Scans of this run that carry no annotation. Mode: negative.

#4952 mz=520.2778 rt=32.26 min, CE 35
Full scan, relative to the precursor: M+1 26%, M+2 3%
502.317 / 100
338.179 / 5

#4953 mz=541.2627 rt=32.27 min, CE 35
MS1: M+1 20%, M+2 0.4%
412.289 / 100
523.306 / 52
524.320 / 32
413.402 / 20
511.443 / 14
184.062 / 6
525.424 / 5
395.281 / 4
497.400 / 4
512.409 / 4
507.278 / 3
243.189 / 3
394.309 / 3

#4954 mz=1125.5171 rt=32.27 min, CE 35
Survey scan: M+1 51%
1107.449 / 100
795.279 / 7
1108.596 / 7
1080.623 / 4

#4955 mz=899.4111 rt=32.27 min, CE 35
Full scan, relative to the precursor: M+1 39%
881.421 / 100
512.419 / 71
494.313 / 36
882.399 / 23
855.508 / 20
592.337 / 17
880.643 / 12
383.397 / 11
837.193 / 10
865.464 / 9
864.455 / 7
785.460 / 7
495.276 / 6
838.446 / 6
863.495 / 6
854.621 / 4
767.473 / 4
847.390 / 3

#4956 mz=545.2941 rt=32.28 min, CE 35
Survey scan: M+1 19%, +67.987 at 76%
501.411 / 100
444.405 / 11
526.323 / 10
527.324 / 8
500.502 / 7
471.409 / 4
415.310 / 4

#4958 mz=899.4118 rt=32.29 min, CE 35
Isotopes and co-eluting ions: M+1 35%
881.418 / 100
512.317 / 88
494.343 / 45
882.463 / 27
592.374 / 22
855.580 / 18
880.644 / 13
865.422 / 12
785.454 / 10
383.365 / 9
863.305 / 7
838.390 / 7
837.455 / 7
495.465 / 7
864.401 / 6
767.449 / 6
854.807 / 5

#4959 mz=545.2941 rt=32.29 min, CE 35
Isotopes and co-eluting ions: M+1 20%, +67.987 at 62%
501.324 / 100
444.430 / 10
526.294 / 8
527.341 / 6
471.378 / 4

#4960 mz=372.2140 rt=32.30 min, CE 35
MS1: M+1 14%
243.137 / 100
223.090 / 51
127.915 / 29
328.351 / 13
130.123 / 11
240.222 / 8
327.371 / 8
227.243 / 7
341.264 / 7
354.318 / 5
146.133 / 4
342.236 / 3

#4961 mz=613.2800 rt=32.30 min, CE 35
595.377 / 100
466.336 / 24
594.562 / 24
568.370 / 23
577.300 / 14
569.420 / 12
484.353 / 5
603.847 / 4
355.335 / 4
483.368 / 3

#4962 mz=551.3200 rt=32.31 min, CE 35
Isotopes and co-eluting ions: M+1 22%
533.392 / 100
507.368 / 7
532.333 / 4
339.234 / 3
534.316 / 3

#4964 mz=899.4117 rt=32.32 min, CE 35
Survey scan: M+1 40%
881.492 / 100
512.345 / 88
494.333 / 53
882.458 / 34
880.833 / 26
592.297 / 26
855.440 / 25
837.413 / 13
865.472 / 12
785.488 / 11
864.369 / 10
383.383 / 9
838.521 / 7
854.804 / 7
767.485 / 6
863.479 / 6
495.386 / 4
610.264 / 4
821.450 / 3
810.321 / 3
847.342 / 3

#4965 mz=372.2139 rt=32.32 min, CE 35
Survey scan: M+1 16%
243.180 / 100
223.075 / 51
127.987 / 32
328.406 / 14
130.122 / 11
227.158 / 8
327.312 / 6
240.160 / 5
341.244 / 5
354.337 / 4
146.034 / 3
342.331 / 3

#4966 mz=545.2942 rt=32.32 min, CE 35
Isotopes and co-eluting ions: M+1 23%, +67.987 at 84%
501.293 / 100
444.331 / 9
526.279 / 8
527.310 / 6
471.332 / 4
426.296 / 3

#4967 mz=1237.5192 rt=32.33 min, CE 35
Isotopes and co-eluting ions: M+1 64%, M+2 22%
1219.459 / 100
1048.418 / 26
1175.422 / 18
1066.438 / 17
1193.443 / 13
934.337 / 12
1201.430 / 12
1004.419 / 7
854.395 / 7
1218.738 / 6
1157.403 / 4
890.375 / 3

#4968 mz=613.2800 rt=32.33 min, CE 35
595.358 / 100
466.336 / 21
594.579 / 19
568.411 / 15
577.338 / 12
569.418 / 8
603.969 / 6
484.325 / 4
582.331 / 3
355.335 / 3

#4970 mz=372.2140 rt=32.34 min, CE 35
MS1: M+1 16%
243.175 / 100
223.088 / 53
128.001 / 30
328.353 / 13
130.056 / 8
227.184 / 6
354.353 / 5
341.236 / 5
240.205 / 4
146.020 / 3

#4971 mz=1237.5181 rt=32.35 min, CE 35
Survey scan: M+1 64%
1219.440 / 100
1048.424 / 29
1066.520 / 19
1175.426 / 17
1201.425 / 10
934.387 / 10
1193.479 / 9
1004.496 / 6
854.457 / 5
952.509 / 4
1157.478 / 4
1026.323 / 3
890.369 / 3
1030.483 / 3

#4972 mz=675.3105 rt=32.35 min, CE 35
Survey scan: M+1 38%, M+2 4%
645.385 / 100
657.365 / 49
656.346 / 30
388.264 / 25
627.429 / 16
457.363 / 9
499.278 / 5
630.388 / 5
631.447 / 4
427.315 / 3
371.324 / 3
639.281 / 3

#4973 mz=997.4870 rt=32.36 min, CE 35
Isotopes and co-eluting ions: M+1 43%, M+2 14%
953.406 / 100
979.517 / 76
935.405 / 34
967.422 / 25
575.314 / 16
978.611 / 14
549.316 / 10
961.550 / 9
923.464 / 8
823.464 / 7
510.471 / 5
841.537 / 4
678.330 / 4
611.421 / 4
917.553 / 4
949.563 / 4
937.549 / 4
905.429 / 3
850.498 / 3

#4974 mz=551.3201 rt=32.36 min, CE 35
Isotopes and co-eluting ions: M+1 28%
533.399 / 100
507.400 / 7
532.497 / 6
339.130 / 4
534.266 / 3

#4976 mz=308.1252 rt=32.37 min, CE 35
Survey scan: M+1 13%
164.019 / 100
278.134 / 97
234.175 / 50
130.028 / 32
290.130 / 32
147.015 / 12
246.139 / 7
143.043 / 5

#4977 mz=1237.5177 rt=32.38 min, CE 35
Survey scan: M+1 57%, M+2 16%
1219.499 / 100
1048.425 / 29
1066.566 / 18
1175.493 / 18
934.387 / 13
1201.365 / 13
1218.887 / 10
1193.599 / 7
854.432 / 6
1004.432 / 5
890.335 / 5
1220.401 / 4
952.345 / 4
1030.454 / 4
1157.495 / 3

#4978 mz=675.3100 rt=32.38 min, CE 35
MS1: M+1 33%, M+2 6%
645.401 / 100
657.360 / 57
656.406 / 36
388.365 / 35
627.346 / 19
457.268 / 12
644.779 / 10
630.519 / 5
499.278 / 5
371.320 / 4
427.402 / 4
639.397 / 4
631.461 / 4
389.274 / 3

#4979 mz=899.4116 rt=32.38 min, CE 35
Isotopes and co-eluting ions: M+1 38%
882.427 / 100
881.397 / 55
512.316 / 54
513.370 / 41
494.366 / 32
883.379 / 24
495.456 / 24
856.473 / 20
865.424 / 17
592.259 / 17
838.353 / 15
855.444 / 14
593.422 / 10
866.339 / 9
864.343 / 8
383.344 / 8
839.529 / 6
837.350 / 6
786.503 / 6
785.429 / 6
384.227 / 4
610.424 / 4
767.356 / 3

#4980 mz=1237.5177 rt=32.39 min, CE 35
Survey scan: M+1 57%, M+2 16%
1219.509 / 100
1220.479 / 48
1048.431 / 27
1066.471 / 18
1175.511 / 16
934.368 / 11
1049.511 / 10
1201.418 / 10
1193.487 / 9
1067.550 / 8
1176.505 / 7
1202.467 / 5
854.427 / 5
1004.478 / 5
935.518 / 4
1194.628 / 4
1157.412 / 4
952.414 / 3

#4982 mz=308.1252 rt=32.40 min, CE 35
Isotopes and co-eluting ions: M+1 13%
164.014 / 100
278.126 / 89
234.143 / 43
290.237 / 35
129.959 / 32
147.059 / 11
142.978 / 8
246.148 / 6
264.092 / 3
221.098 / 3

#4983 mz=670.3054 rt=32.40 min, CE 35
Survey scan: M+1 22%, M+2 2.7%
652.389 / 100
541.329 / 69
523.347 / 37
653.312 / 19
651.337 / 14
634.258 / 12
625.472 / 7
626.468 / 7
412.288 / 6
636.356 / 4
554.537 / 3
372.288 / 3

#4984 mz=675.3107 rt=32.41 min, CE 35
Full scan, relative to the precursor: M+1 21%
645.447 / 100
657.372 / 56
656.368 / 34
388.254 / 32
627.360 / 15
457.280 / 10
427.281 / 6
630.296 / 5
499.381 / 5
371.295 / 3
631.370 / 3
639.295 / 3

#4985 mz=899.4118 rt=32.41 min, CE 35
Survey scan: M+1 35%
881.433 / 100
512.398 / 95
882.412 / 79
494.398 / 42
513.369 / 31
855.497 / 25
592.326 / 25
495.370 / 21
883.516 / 19
865.451 / 18
383.306 / 15
856.497 / 12
838.472 / 10
785.455 / 9
864.326 / 9
593.404 / 9
837.481 / 8
866.448 / 7
767.528 / 5
821.371 / 4
863.469 / 4
384.382 / 4
786.452 / 4
839.484 / 4
847.401 / 4
610.393 / 3

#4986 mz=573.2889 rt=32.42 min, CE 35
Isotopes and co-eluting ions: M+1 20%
555.299 / 100
511.301 / 7
529.479 / 4

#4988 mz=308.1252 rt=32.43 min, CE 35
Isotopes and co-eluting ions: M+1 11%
278.206 / 100
164.023 / 98
234.218 / 48
129.993 / 37
290.234 / 33
147.010 / 12
143.094 / 10
246.218 / 6

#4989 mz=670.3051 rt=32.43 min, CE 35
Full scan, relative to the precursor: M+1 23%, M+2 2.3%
652.390 / 100
541.459 / 64
523.303 / 47
653.431 / 19
651.583 / 18
634.321 / 13
625.425 / 7
540.647 / 7
412.406 / 7
626.378 / 6
522.652 / 4
635.368 / 3
556.481 / 3

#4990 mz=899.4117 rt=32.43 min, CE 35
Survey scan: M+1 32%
881.439 / 100
512.349 / 96
882.433 / 84
494.375 / 47
513.385 / 26
855.438 / 25
592.305 / 24
495.378 / 18
883.473 / 17
865.361 / 14
856.474 / 12
383.329 / 12
838.422 / 11
864.368 / 11
785.406 / 10
837.349 / 8
593.414 / 8
767.447 / 6
821.347 / 5
866.500 / 5
847.242 / 4
786.465 / 4
610.379 / 4
810.357 / 3
863.322 / 3

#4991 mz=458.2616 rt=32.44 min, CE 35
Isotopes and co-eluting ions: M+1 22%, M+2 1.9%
414.308 / 100
328.267 / 17
357.365 / 9
440.304 / 4
329.313 / 3

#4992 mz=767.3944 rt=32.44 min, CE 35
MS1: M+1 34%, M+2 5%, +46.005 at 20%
749.364 / 100
680.460 / 47
705.416 / 41
533.328 / 32
551.405 / 20
423.363 / 18
737.475 / 14
489.436 / 14
602.360 / 8
505.480 / 7
450.372 / 6
590.371 / 6
490.522 / 6
719.494 / 6
558.471 / 5
723.529 / 4
750.558 / 4

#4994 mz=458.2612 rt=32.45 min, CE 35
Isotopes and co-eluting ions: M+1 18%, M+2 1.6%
414.372 / 100
328.294 / 18
357.367 / 10
440.362 / 4
329.286 / 4

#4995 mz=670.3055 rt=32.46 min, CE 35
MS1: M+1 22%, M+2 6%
652.386 / 100
541.428 / 66
523.236 / 43
651.564 / 20
653.354 / 18
634.324 / 13
625.389 / 10
626.506 / 9
540.471 / 9
412.312 / 6
636.365 / 4
635.322 / 4
640.610 / 4
524.406 / 3

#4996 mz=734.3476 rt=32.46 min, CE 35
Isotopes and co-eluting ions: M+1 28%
716.373 / 100
603.317 / 14
715.356 / 11
505.314 / 4

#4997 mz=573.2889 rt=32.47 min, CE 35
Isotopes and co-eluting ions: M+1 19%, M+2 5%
555.308 / 100
511.264 / 7
529.404 / 3

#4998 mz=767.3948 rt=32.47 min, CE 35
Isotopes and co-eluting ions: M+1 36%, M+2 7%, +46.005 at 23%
749.427 / 100
680.515 / 46
705.586 / 41
533.314 / 26
748.510 / 24
551.366 / 24
423.339 / 21
737.509 / 13
489.368 / 10
505.432 / 10
719.551 / 8
602.421 / 7
450.331 / 6
723.518 / 6
704.918 / 6
490.385 / 6
722.479 / 4
590.356 / 4
558.506 / 4
422.364 / 3

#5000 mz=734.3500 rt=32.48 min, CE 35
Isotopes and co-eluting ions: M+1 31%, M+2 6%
716.404 / 100
603.420 / 16
715.433 / 11
505.412 / 4
585.294 / 3

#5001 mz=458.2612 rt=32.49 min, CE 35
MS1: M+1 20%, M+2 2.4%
414.296 / 100
328.271 / 26
357.315 / 8
329.371 / 4
440.303 / 4

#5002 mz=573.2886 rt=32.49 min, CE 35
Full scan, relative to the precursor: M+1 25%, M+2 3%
555.327 / 100
511.340 / 7

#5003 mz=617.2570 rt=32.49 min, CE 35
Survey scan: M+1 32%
598.369 / 100
599.402 / 27
572.448 / 23
573.500 / 10
581.405 / 7
580.424 / 7
586.431 / 6
501.302 / 5
607.707 / 5
515.400 / 3

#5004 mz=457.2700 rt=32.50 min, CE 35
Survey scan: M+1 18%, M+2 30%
328.371 / 100
438.295 / 20
310.170 / 19
266.274 / 15
412.343 / 14
413.452 / 13
145.082 / 10
439.241 / 8
180.156 / 7
229.210 / 6
311.285 / 4

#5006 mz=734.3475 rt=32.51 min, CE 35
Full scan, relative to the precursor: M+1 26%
716.404 / 100
603.309 / 21
715.543 / 12
505.337 / 5
585.388 / 3

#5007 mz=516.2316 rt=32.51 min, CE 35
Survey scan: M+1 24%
498.276 / 100
385.256 / 16
486.316 / 11
468.359 / 5
287.136 / 5
257.263 / 4
485.548 / 4
472.441 / 3

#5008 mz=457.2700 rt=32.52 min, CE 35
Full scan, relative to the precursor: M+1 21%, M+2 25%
328.326 / 100
310.010 / 14
413.417 / 12
412.375 / 8
439.244 / 7
229.239 / 7
438.275 / 6
266.329 / 6
144.985 / 4
146.012 / 4
311.135 / 3

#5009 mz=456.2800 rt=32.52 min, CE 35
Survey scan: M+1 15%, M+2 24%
310.126 / 100
266.214 / 74
438.252 / 71
412.251 / 60
144.996 / 41
180.058 / 33
439.310 / 20
437.215 / 14
209.119 / 13
394.355 / 13
129.025 / 11
244.079 / 9
225.909 / 8
197.243 / 7
322.163 / 6
340.196 / 6
228.167 / 5
325.289 / 5
215.130 / 5
285.191 / 5
426.391 / 4
338.184 / 4
172.021 / 4
291.052 / 4
194.120 / 4
278.324 / 3
324.299 / 3
182.132 / 3

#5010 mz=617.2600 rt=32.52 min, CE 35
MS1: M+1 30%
598.388 / 100
599.395 / 25
572.213 / 23
586.309 / 15
581.356 / 13
573.345 / 7
580.418 / 7
356.285 / 7
555.406 / 6
488.413 / 6
355.297 / 5
554.281 / 5
541.373 / 4
226.942 / 3
487.352 / 3
501.463 / 3
587.514 / 3

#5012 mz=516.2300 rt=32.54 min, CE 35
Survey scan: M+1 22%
498.277 / 100
385.178 / 18
486.383 / 11
257.257 / 4
287.153 / 4
468.346 / 4
367.192 / 3

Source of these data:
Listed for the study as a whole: food metagenome, blank sample
Mass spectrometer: LTQ-FT (Thermo Fisher Scientific)
Sample: food: Natto; organism: food metagenome
Study: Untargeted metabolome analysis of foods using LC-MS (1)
